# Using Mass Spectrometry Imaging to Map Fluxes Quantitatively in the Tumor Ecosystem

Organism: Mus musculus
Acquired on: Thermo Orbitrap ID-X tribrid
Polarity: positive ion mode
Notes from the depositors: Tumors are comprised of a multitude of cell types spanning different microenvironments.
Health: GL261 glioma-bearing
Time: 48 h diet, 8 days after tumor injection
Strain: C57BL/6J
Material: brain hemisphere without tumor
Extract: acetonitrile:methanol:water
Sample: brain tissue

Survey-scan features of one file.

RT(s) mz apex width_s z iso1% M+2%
35 121.086 6.1e4 6 - - -
35 91.028 5.1e4 33 1 14 -
35 81.044 5.1e4 9 - - -
35 122.095 3.8e4 8 - - -
35 127.073 2.7e4 8 - - -
35 138.091 2.0e4 8 - - -
35 100.076 9.3e3 8 - - -
35 80.037 5.3e3 8 - - -
35 206.154 4.5e3 8 - - -
37 239.139 5.5e4 9 1 15 -
37 194.085 3.2e4 9 - - -
37 104.071 3.0e4 8 - - -
37 146.980 2.8e4 8 - - -
37 665.583 2.1e4 7 1 47 -
37 130.159 1.9e4 9 - - -
37 136.062 1.6e4 8 - - -
37 202.180 1.4e4 8 - - -
37 123.055 1.3e4 6 - - -
37 132.055 1.2e4 7 - - -
37 88.112 1.1e4 9 - - -
37 268.104 1.1e4 9 - - -
37 105.044 8.8e3 9 - - -
39 333.335 2.8e4 9 - - -
39 203.086 1.6e4 9 - - -
39 93.045 1.1e4 9 - - -
39 550.629 1.0e4 9 - - -
39 106.053 1.0e4 7 - - -
39 133.063 9.7e3 7 - - -
39 332.325 6.7e3 9 - - -
39 171.149 5.4e3 9 - - -
39 86.096 5.0e3 8 - - -
39 108.068 4.4e3 7 - - -
39 163.133 4.3e3 8 - - -
44 114.066 5.6e4 35 - - -
44 104.037 5.6e4 21 - - -
44 79.041 5.0e4 19 - - -
46 84.621 5.5e4 13 - - -
47 702.542 6.4e4 8 - - -
47 730.575 5.9e4 24 1 62 -
47 780.590 5.6e4 8 - - -
47 139.112 4.9e4 13 - - -
47 118.065 4.2e4 15 - - -
49 778.539 5.6e4 10 - - -
49 392.228 4.3e4 13 - - -
49 121.101 4.1e4 12 - - -
49 790.574 3.9e4 15 - - -
49 84.622 3.6e4 13 - - -
51 361.274 6.9e4 17 - - -
51 810.555 6.5e4 12 - - -
51 537.676 5.5e4 10 - - -
51 793.593 5.1e4 18 - - -
51 393.250 4.8e4 10 - - -
52 785.493 6.6e4 12 - - -
52 532.384 5.5e4 7 - - -
52 583.324 4.8e4 12 - - -
52 523.335 4.7e4 12 - - -
52 91.054 4.1e4 13 - - -
52 665.921 4.0e4 10 - - -
52 135.080 3.7e4 21 - - -
52 401.195 3.1e4 13 - - -
54 476.373 5.7e4 10 - - -
54 357.737 5.6e4 13 - - -
54 703.574 4.9e4 17 - - -
56 414.761 4.9e4 14 - - -
57 524.176 6.2e4 8 - - -
57 67.598 6.0e4 8 - - -
57 530.324 5.7e4 10 - - -
57 450.358 4.9e4 10 - - -
57 93.040 2.7e4 12 - - -
57 131.070 2.7e4 10 - - -
59 554.187 6.6e4 8 - - -
59 104.037 5.8e4 16 - - -
59 415.254 4.9e4 7 - - -
59 550.386 4.1e4 10 - - -
59 446.326 4.1e4 10 - - -
61 466.329 5.9e4 14 - - -
61 452.373 4.5e4 12 - - -
61 394.295 3.7e4 7 - - -
61 130.159 2.5e4 38 - - -
61 371.327 2.3e4 7 - - -
64 107.070 6.5e4 5 - - -
64 138.091 4.6e4 5 - - -
64 146.979 4.3e4 14 - - -
64 118.065 4.0e4 12 - - -
64 93.045 1.7e4 20 - - -
66 95.060 4.5e4 5 - - -
66 139.050 3.6e4 7 - - -
66 298.097 3.3e4 5 - - -
66 90.055 2.9e4 9 - - -
66 116.071 2.7e4 7 - - -
66 338.341 2.7e4 13 - - -
66 83.060 2.6e4 18 - - -
66 206.139 2.6e4 7 - - -
66 764.607 2.4e4 16 - - -
66 194.082 1.9e4 15 - - -
66 203.085 1.8e4 17 - - -
66 125.071 1.7e4 13 - - -
66 132.056 1.7e4 7 - - -
66 116.143 1.2e4 18 - - -
68 102.128 4.4e4 21 - - -
